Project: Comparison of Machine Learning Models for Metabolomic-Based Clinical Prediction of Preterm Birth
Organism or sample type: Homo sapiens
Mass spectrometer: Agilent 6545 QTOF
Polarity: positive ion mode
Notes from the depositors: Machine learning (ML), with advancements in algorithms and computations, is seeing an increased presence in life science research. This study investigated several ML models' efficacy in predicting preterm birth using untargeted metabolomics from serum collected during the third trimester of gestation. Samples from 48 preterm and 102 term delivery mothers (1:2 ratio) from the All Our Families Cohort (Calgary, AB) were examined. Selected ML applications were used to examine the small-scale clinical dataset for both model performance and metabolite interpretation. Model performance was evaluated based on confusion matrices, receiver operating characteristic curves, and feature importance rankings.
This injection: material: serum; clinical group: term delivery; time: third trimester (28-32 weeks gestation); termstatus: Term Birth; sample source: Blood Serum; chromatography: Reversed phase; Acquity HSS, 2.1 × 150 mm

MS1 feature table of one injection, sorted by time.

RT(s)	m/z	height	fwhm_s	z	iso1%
236	478.250	1.2e3	7	1	35
236	190.083	1.1e3	4	-	-
236	125.059	3.1e3	3	-	-
236	404.214	3.0e3	8	-	-
236	191.029	1.7e3	4	-	-
236	295.131	1.2e3	4	-	-
236	445.230	1.1e3	4	-	-
236	125.541	1.1e3	6	-	-
236	213.073	1.1e3	5	-	-
236	101.059	6.7e2	6	-	-
237	344.226	3.4e3	3	1	12
237	122.096	2.3e3	12	-	-
237	194.117	2.2e3	4	-	-
237	327.200	1.2e3	3	-	-
237	185.012	7.1e2	3	-	-
237	160.132	7.2e2	3	-	-
237	303.131	2.8e3	4	1	17
237	176.068	2.5e3	4	-	-
237	255.170	1.2e3	4	-	-
237	183.078	1.0e3	2	-	-
237	247.078	7.5e2	4	-	-
238	263.073	1.6e3	3	-	-
238	345.177	1.2e3	4	1	24
238	124.075	1.1e3	5	-	-
238	256.117	7.4e2	5	-	-
238	241.068	7.1e2	10	-	-
238	192.062	4.9e3	3	-	-
238	170.081	1.3e3	4	-	-
238	163.039	1.9e3	4	-	-
238	211.057	1.8e3	5	-	-
238	207.071	1.1e3	3	-	-
238	101.021	1.0e3	4	-	-
239	515.282	3.7e3	8	1	24
239	589.319	1.9e3	20	-	-
239	218.138	9.3e2	5	-	-
239	499.250	8.1e2	4	-	-
239	165.091	6.9e2	7	-	-
239	144.080	3.1e3	3	1	13
239	654.346	1.0e3	9	1	39
240	217.097	5.3e3	3	1	14
240	764.429	1.1e3	6	-	-
240	427.230	8.1e2	4	-	-
240	158.048	2.7e3	3	2	18
240	189.013	2.3e3	3	-	-
240	388.219	2.2e3	3	1	21
240	137.534	2.1e3	3	-	-
240	559.307	1.7e3	10	-	-
240	360.195	1.1e3	3	-	-
240	541.298	4.9e3	19	-	-
240	151.073	1.7e3	4	-	-
240	263.051	7.2e2	4	-	-
240	154.049	6.9e2	3	-	-
241	386.203	1.7e3	12	-	-
241	198.110	1.4e3	6	-	-
241	158.117	1.4e3	7	-	-
241	305.148	1.0e3	3	-	-
241	728.381	1.0e3	5	1	39
241	307.161	8.1e2	5	-	-
241	335.157	7.7e2	3	-	-
241	265.104	6.7e2	9	-	-
241	226.105	1.5e3	7	-	-
241	542.300	1.5e3	20	-	-
241	307.105	7.5e2	4	-	-
242	255.120	4.5e3	9	-	-
242	700.387	1.8e3	14	1	32
242	154.122	1.5e3	3	-	-
242	317.155	1.3e3	4	-	-
242	667.376	9.7e2	7	-	-
242	301.151	9.0e2	6	-	-
242	216.195	8.8e2	4	-	-
242	192.099	8.2e2	14	-	-
242	131.054	7.3e2	7	-	-
242	612.334	6.9e2	15	-	-
243	196.058	2.6e3	3	-	-
243	594.324	1.9e3	15	1	32
243	524.282	1.4e3	8	-	-
243	536.270	8.5e2	3	-	-
243	183.033	7.2e2	4	-	-
244	189.050	1.9e3	3	-	-
244	463.289	9.2e2	3	-	-
244	165.048	1.4e3	4	-	-
244	101.950	1.4e3	125	-	-
244	169.084	8.9e2	8	-	-
245	185.078	4.1e3	4	-	-
245	293.185	8.8e2	3	-	-
245	100.075	1.8e3	9	-	-
245	433.203	1.6e3	4	1	21
245	155.106	9.0e2	4	-	-
245	366.237	3.3e3	3	1	19
245	331.135	9.4e2	4	-	-
245	206.153	6.8e2	6	-	-
246	377.140	4.3e3	3	1	14
246	211.057	1.5e3	4	-	-
246	297.130	1.4e3	9	-	-
246	128.107	2.2e3	3	-	-
246	414.198	1.3e3	3	1	22
246	115.040	1.1e3	5	-	-
246	275.079	1.1e3	6	-	-
246	616.368	9.9e2	12	-	-
246	218.969	7.8e2	8	-	-
246	441.245	1.6e3	5	-	-
246	640.359	1.4e3	12	1	27
246	160.036	9.1e2	3	-	-
246	127.039	6.8e2	4	-	-
247	168.072	1.6e3	6	-	-
247	138.054	1.1e3	4	-	-
247	314.216	9.0e2	4	-	-
247	177.050	6.8e2	5	-	-
248	255.083	1.8e3	5	-	-
248	227.125	8.9e2	6	-	-
248	264.124	2.0e3	4	-	-
248	211.143	9.7e2	5	-	-
248	243.083	1.8e3	3	-	-
248	261.129	7.4e2	5	-	-
249	186.068	2.6e3	3	1	12
249	202.083	2.4e3	3	1	13
249	251.124	2.4e3	3	1	20
249	95.049	1.3e3	4	-	-
249	153.090	8.1e2	7	-	-
249	203.139	1.6e3	3	-	-
249	371.226	9.7e2	3	-	-
249	141.091	2.3e3	3	-	-
249	254.137	9.7e2	4	-	-
249	110.536	8.4e2	3	-	-
250	189.050	1.6e3	4	-	-
250	263.138	1.1e3	4	-	-
250	112.533	7.1e2	3	-	-
250	627.352	7.1e2	22	-	-
250	205.084	2.1e3	4	1	13
250	753.448	6.9e2	2	-	-
251	360.063	1.9e3	3	-	-
251	257.098	1.8e3	5	-	-
251	152.036	1.4e3	3	-	-
251	221.128	1.4e3	3	-	-
251	446.225	7.9e2	5	-	-
251	202.596	7.3e2	3	-	-
251	195.062	1.2e3	4	-	-
251	149.023	1.2e3	4	-	-
251	231.062	6.9e2	3	-	-
251	105.033	3.6e3	3	1	9
251	626.350	2.5e3	16	-	-
251	213.073	2.1e3	4	-	-
251	140.012	9.5e2	3	-	-
251	253.153	7.8e2	4	-	-
251	765.418	7.8e2	21	1	46
251	172.549	6.8e2	4	-	-
252	539.268	4.4e3	3	2	54
252	160.133	4.2e3	3	1	7
252	180.065	2.3e3	3	-	-
252	207.099	1.8e3	6	-	-
252	114.128	1.7e3	3	-	-
252	223.059	1.2e3	4	-	-
252	509.271	1.0e3	17	1	28
252	224.028	7.8e2	3	-	-
252	237.073	6.7e2	13	-	-
252	333.150	4.1e3	4	1	18
252	197.115	1.8e3	5	-	-
252	202.047	1.3e3	4	-	-
252	218.063	1.2e3	3	-	-
253	345.178	1.2e3	5	-	-
253	227.149	1.2e3	3	-	-
253	350.205	9.9e2	3	-	-
253	193.143	2.5e3	6	-	-
253	291.167	1.8e3	6	-	-
254	123.080	1.4e3	5	-	-
254	364.222	1.0e3	10	-	-
254	116.550	7.5e2	6	-	-
254	269.135	4.3e3	3	1	10
254	148.562	1.0e3	3	-	-
254	222.148	9.4e2	3	-	-
254	598.344	6.8e2	4	-	-
254	362.240	5.2e3	3	1	18
254	235.093	2.6e3	9	1	17
254	402.862	1.0e3	3	3	71
255	287.145	2.3e3	5	1	16
255	415.511	2.2e3	3	3	68
255	311.886	1.5e3	4	-	-
255	652.366	5.1e3	15	1	35
255	670.376	1.7e3	14	-	-
255	312.136	9.5e2	4	-	-
255	116.107	9.1e2	4	-	-
255	622.763	8.0e2	3	2	68
255	294.085	7.7e2	6	-	-
255	252.122	7.1e2	5	-	-
255	614.780	2.2e3	3	2	56
255	811.455	2.0e3	11	1	36
255	353.490	1.5e3	4	3	50
255	361.151	1.4e3	4	-	-
255	521.749	1.1e3	3	2	62
255	463.529	9.9e2	4	3	64
255	200.092	7.4e2	4	-	-
255	723.402	7.1e2	12	1	58
255	727.436	7.0e2	11	-	-
256	477.229	2.0e3	4	1	25
256	635.350	1.4e3	7	1	46
256	237.157	1.1e3	4	-	-
256	253.140	8.9e2	4	-	-
256	347.897	7.7e2	3	-	-
256	675.816	4.4e3	3	2	66
256	686.806	6.9e2	3	2	90
256	632.300	2.3e3	3	2	72
256	175.072	1.6e3	4	-	-
256	207.062	1.1e3	8	-	-
256	233.126	6.7e2	3	-	-
257	705.392	1.8e3	11	1	42
257	179.154	8.5e2	4	-	-
257	230.107	8.4e2	6	-	-
257	432.140	7.6e2	3	-	-
257	361.181	6.7e2	4	-	-
257	152.070	2.5e3	4	-	-
257	162.128	9.8e2	3	-	-
257	153.068	9.7e2	7	-	-
257	269.099	8.2e2	5	-	-
258	273.130	2.8e3	3	1	16
258	267.179	9.3e2	4	-	-
258	109.064	7.9e2	5	-	-
258	351.131	7.2e2	8	-	-
258	239.088	3.4e3	18	-	-
258	421.166	2.2e3	3	1	16
258	177.052	2.2e3	4	-	-
258	208.094	2.0e3	4	-	-
258	737.418	1.8e3	22	1	41
258	227.089	3.1e3	4	1	13
258	169.086	1.5e3	6	-	-
258	552.313	1.4e3	6	-	-
259	234.109	4.7e3	3	1	14
259	194.115	1.6e3	5	-	-
259	358.242	8.7e2	4	-	-
259	432.278	2.7e3	3	1	19
259	254.174	9.3e2	4	-	-
259	267.119	2.1e3	10	1	17
259	134.060	7.0e2	3	-	-
260	419.755	9.8e2	12	-	-
260	202.180	7.7e2	4	-	-
260	258.126	2.3e3	4	-	-
260	254.135	1.8e3	4	-	-
260	158.117	7.5e2	4	-	-
260	456.248	1.1e3	7	-	-
261	878.497	4.0e3	10	1	43
261	174.068	3.3e3	3	-	-
261	214.105	2.9e3	4	-	-
261	781.444	1.6e3	11	-	-
261	376.655	1.3e3	3	-	-
261	275.139	1.3e3	3	-	-
261	376.906	1.1e3	3	-	-
261	176.066	1.1e3	4	-	-
261	620.340	8.1e2	16	-	-
261	501.871	2.3e3	3	3	73
261	489.222	2.1e3	3	3	66
261	744.320	1.8e3	3	2	80
261	196.049	1.4e3	3	-	-
261	386.203	1.1e3	4	-	-
261	752.302	7.0e2	3	2	68
261	179.067	1.3e3	5	-	-
261	816.460	9.6e2	13	1	53
261	441.738	8.5e2	12	2	72
261	746.418	8.1e2	10	-	-
261	923.526	7.5e2	11	-	-
262	763.434	4.0e3	16	1	40
262	136.075	1.6e3	5	-	-
262	167.067	7.8e2	5	-	-
262	114.091	2.0e3	4	-	-
262	400.219	1.6e3	13	-	-
262	301.124	1.5e3	4	-	-
262	189.050	1.1e3	4	-	-
262	560.311	8.5e2	13	2	67
262	247.140	8.5e2	3	-	-
263	497.272	2.5e3	22	-	-
263	120.056	1.7e3	3	-	-
263	274.101	7.5e2	16	-	-
263	183.033	7.4e2	4	-	-
263	99.080	6.7e2	3	-	-
263	333.150	2.9e3	3	1	14
263	166.122	9.4e2	3	-	-
263	243.119	1.3e3	6	-	-
263	506.277	1.1e3	13	-	-
263	451.213	3.7e3	3	1	14
263	272.104	2.7e3	14	-	-
263	240.120	8.7e2	3	-	-
264	293.083	9.1e2	3	-	-
264	161.057	9.1e2	3	-	-
264	456.259	7.4e2	4	-	-
264	235.070	1.5e3	3	-	-
264	377.176	2.6e3	3	1	15
265	432.140	3.1e3	3	1	18
265	284.146	2.9e3	4	1	17
265	521.255	2.2e3	4	1	24
265	303.166	1.4e3	13	-	-
265	223.093	5.1e3	7	-	-
265	172.133	1.1e3	3	-	-
266	225.073	1.9e3	8	-	-
266	254.094	1.4e3	15	-	-
266	183.101	1.1e3	4	-	-
266	267.170	7.8e2	3	-	-
266	238.107	8.3e2	6	-	-
266	989.565	1.5e3	15	1	56
266	486.280	8.0e2	14	-	-
266	663.381	7.4e2	12	-	-
267	749.381	4.9e3	3	1	35
267	255.120	2.8e3	8	1	14
267	347.159	2.0e3	3	1	25
267	263.115	9.9e2	4	3	74
267	516.758	7.2e2	3	2	64
267	971.555	5.5e3	13	1	46
267	171.100	1.4e3	5	-	-
267	497.773	1.2e3	12	-	-
267	253.153	7.1e2	3	-	-
267	394.167	6.8e2	4	2	51
267	514.305	1.3e3	18	-	-
267	248.125	1.2e3	3	-	-
268	455.261	5.1e3	5	1	23
268	253.104	2.7e3	9	-	-
268	181.084	7.5e2	5	-	-
268	477.305	2.7e3	10	1	24
268	212.118	2.5e3	3	-	-
268	476.304	2.2e3	3	-	-
268	285.130	1.8e3	4	-	-
268	219.062	9.3e2	7	-	-
268	973.562	8.4e2	14	-	-
268	257.098	4.1e3	4	-	-
268	874.502	2.4e3	16	-	-
268	209.115	2.2e3	5	1	15
268	465.192	1.0e3	3	-	-
269	475.289	9.9e2	14	-	-
269	217.105	9.4e2	7	-	-
269	177.050	8.7e2	4	-	-
269	251.088	8.0e2	4	-	-
269	126.091	7.0e2	6	-	-
269	511.287	1.4e3	17	1	39
269	254.174	1.1e3	4	-	-
269	208.096	7.1e2	4	-	-
269	223.153	2.5e3	3	-	-
269	331.171	1.5e3	4	-	-
269	153.090	8.7e2	8	-	-
269	892.512	8.6e2	20	-	-
270	185.128	4.3e3	3	-	-
270	875.503	1.1e3	20	-	-
270	280.173	2.2e3	5	-	-
270	402.268	9.4e2	4	-	-
270	120.080	1.4e3	3	-	-
270	848.486	1.1e3	26	-	-
270	254.136	8.1e2	4	-	-
270	328.231	6.7e2	6	-	-
271	175.076	2.6e3	3	-	-
271	194.115	1.5e3	4	-	-
271	344.193	8.8e2	5	-	-
271	161.057	7.3e2	3	-	-
271	174.127	3.0e3	8	-	-
271	552.806	1.9e3	12	2	71
271	222.110	7.1e2	4	-	-
271	530.823	9.6e2	13	-	-
271	191.997	7.9e2	3	-	-
271	504.278	6.9e2	14	2	57
272	172.097	1.4e3	4	-	-
272	608.340	2.4e3	18	1	44
272	561.811	1.3e3	12	2	63
272	541.815	7.5e2	12	-	-
272	237.168	6.9e2	11	-	-
273	495.239	2.2e3	3	1	17
273	565.281	2.0e3	4	1	28
273	166.086	8.9e2	5	-	-
273	568.789	7.3e2	4	-	-
273	566.329	3.1e3	12	-	-
273	123.044	1.1e3	4	-	-
273	617.846	1.1e3	11	-	-
274	229.105	2.9e3	6	-	-
274	608.841	1.3e3	14	-	-
274	142.122	1.3e3	4	-	-
274	188.128	1.1e3	5	-	-
274	253.141	9.4e2	6	-	-
274	170.117	2.9e3	4	1	10
274	269.099	2.3e3	4	-	-
274	248.124	2.2e3	4	-	-
274	180.101	1.5e3	4	-	-
274	559.813	7.5e2	14	-	-
274	386.203	2.8e3	4	1	23
274	294.691	1.0e3	4	2	43
274	129.091	8.9e2	9	-	-
275	218.175	3.8e3	3	1	13
275	588.373	2.2e3	4	1	37
275	213.073	2.0e3	3	-	-
275	986.571	9.0e2	18	-	-
275	313.664	7.7e2	5	2	44
275	377.177	1.7e3	3	-	-
275	224.127	1.4e3	3	-	-
275	145.133	7.7e2	3	-	-
275	271.150	6.9e2	10	-	-
275	358.209	1.8e3	4	1	27
275	196.097	1.3e3	8	-	-
275	567.326	1.2e3	13	-	-
275	421.203	1.2e3	4	-	-
275	586.357	8.8e2	12	-	-
275	476.267	6.9e2	14	-	-
276	257.135	2.9e3	4	-	-
276	985.570	1.5e3	15	-	-
276	617.345	1.3e3	15	1	38
276	230.211	6.8e2	3	-	-
276	460.733	9.0e2	4	2	57
276	347.166	4.4e3	6	-	-
276	273.130	2.7e3	6	-	-
